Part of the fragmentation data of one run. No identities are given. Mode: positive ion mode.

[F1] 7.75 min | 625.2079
Peak m/z: 133.085, 102.067, 124.080, 177.112, 146.093, 144.076, 166.090, 155.098, 168.107, 188.103
Intensity: 100, 75, 59, 31, 30, 22, 16, 13, 13, 12

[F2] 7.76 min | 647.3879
Peak m/z: 133.085, 102.066, 124.080, 177.112, 146.093, 144.076, 155.098, 166.090, 117.090, 188.103
Intensity: 100, 65, 60, 37, 36, 15, 14, 14, 12, 11

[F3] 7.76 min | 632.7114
Peak m/z: 133.085, 102.066, 124.080, 177.112, 146.093, 144.077, 155.099, 166.090, 168.107, 131.070
Intensity: 100, 65, 49, 39, 31, 21, 20, 18, 15, 11

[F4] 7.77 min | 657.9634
Peak m/z: 133.085, 102.066, 124.080, 177.112, 146.093, 144.076, 155.099, 188.104, 166.090, 168.107
Intensity: 100, 73, 57, 37, 30, 19, 14, 13, 12, 10

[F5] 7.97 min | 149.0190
Peak m/z: 121.028, 103.053, 134.919, 109.075, 105.067, 122.043, 105.044, 117.064, 104.049, 137.081
Intensity: 100, 42, 16, 16, 12, 10, 10, 10, 10, 10

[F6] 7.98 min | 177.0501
Peak m/z: 149.023, 121.028, 150.024, 122.033, 101.001, 115.054, 111.043, 117.069
Intensity: 100, 63, 12, 9, 8, 5, 4, 3

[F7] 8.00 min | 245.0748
Peak m/z: 120.081, 142.000, 154.073, 192.092, 151.007, 102.994, 202.078, 98.059, 191.084, 140.038
Intensity: 100, 63, 54, 51, 38, 30, 30, 30, 28, 26

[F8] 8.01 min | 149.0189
Peak m/z: 121.038, 149.023, 103.052, 111.043, 116.061, 110.083, 117.057, 125.003, 122.030, 102.045
Intensity: 100, 92, 46, 22, 15, 13, 12, 10, 9, 9

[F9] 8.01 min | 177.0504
Peak m/z: 149.023, 121.029, 150.026, 101.001, 122.032, 128.061
Intensity: 100, 53, 13, 4, 3, 3

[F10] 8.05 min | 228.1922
Peak m/z: 168.138, 150.026, 151.028, 202.077, 169.145, 149.024, 103.053, 122.033, 144.042, 165.068
Intensity: 100, 32, 25, 14, 13, 12, 9, 8, 7, 7

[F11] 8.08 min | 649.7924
Peak m/z: 133.085, 102.066, 124.080, 177.112, 146.093, 155.099, 166.090, 144.076, 117.090, 168.106
Intensity: 100, 60, 50, 34, 29, 18, 13, 13, 9, 9

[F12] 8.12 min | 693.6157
Peak m/z: 133.085, 124.080, 102.067, 177.112, 146.093, 144.076, 117.090, 168.107, 166.090, 155.098
Intensity: 100, 57, 49, 39, 28, 18, 16, 15, 14, 14

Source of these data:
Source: Photorhabdus or Xenorhabdus
Mass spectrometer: impact
Preparation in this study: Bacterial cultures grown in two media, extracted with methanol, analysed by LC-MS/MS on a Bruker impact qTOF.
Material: bacterial culture extract
Method: Bruker impact qTOF LC-MS/MS
Extract: methanol
Dataset: PhotoXeno Thai screen
Tags: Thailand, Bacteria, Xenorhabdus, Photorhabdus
